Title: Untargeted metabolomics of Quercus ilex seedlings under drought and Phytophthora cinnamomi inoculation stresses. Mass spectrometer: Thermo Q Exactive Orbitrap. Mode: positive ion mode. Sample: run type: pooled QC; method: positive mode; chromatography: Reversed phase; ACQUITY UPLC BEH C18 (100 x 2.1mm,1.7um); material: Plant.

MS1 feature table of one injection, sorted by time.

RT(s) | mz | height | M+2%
649 | 457.3491 | 2.1e6 | -
649 | 501.3749 | 1.8e6 | -
650 | 325.2707 | 3.9e6 | -
650 | 369.2968 | 3.6e6 | -
650 | 308.2943 | 3.4e6 | -
650 | 413.3229 | 2.7e6 | -
650 | 408.3076 | 5.1e6 | -
650 | 228.1954 | 2.0e6 | -
650 | 365.3020 | 1.2e6 | -
651 | 483.3804 | 1.6e6 | -
652 | 367.2811 | 2.1e6 | -
654 | 296.2943 | 4.1e6 | -
654 | 323.2551 | 2.7e6 | -
654 | 305.2446 | 2.1e6 | -
655 | 379.3175 | 6.6e6 | -
655 | 408.3075 | 3.9e6 | -
658 | 335.2914 | 2.1e6 | -
658 | 466.5338 | 1.6e6 | -
658 | 349.2706 | 1.6e6 | -
658 | 503.3696 | 1.4e6 | -
658 | 465.3694 | 1.0e6 | -
658 | 437.3229 | 3.5e6 | -
658 | 481.3490 | 2.9e6 | -
658 | 350.3023 | 2.3e6 | -
658 | 525.3751 | 1.9e6 | -
658 | 393.2967 | 1.5e6 | -
658 | 116.9817 | 1.1e6 | -
660 | 284.2943 | 9.0e6 | -
661 | 463.3537 | 1.3e6 | -
662 | 310.3099 | 7.8e6 | -
662 | 429.2394 | 4.3e6 | -
663 | 371.3149 | 3.2e6 | -
663 | 813.5111 | 1.3e6 | -
663 | 423.3614 | 1.2e6 | -
663 | 215.1249 | 1.2e6 | -
664 | 267.2678 | 9.5e5 | -
666 | 463.3537 | 1.4e6 | -
667 | 481.2833 | 2.4e6 | -
670 | 679.5472 | 4.2e6 | -
670 | 508.5808 | 1.2e6 | -
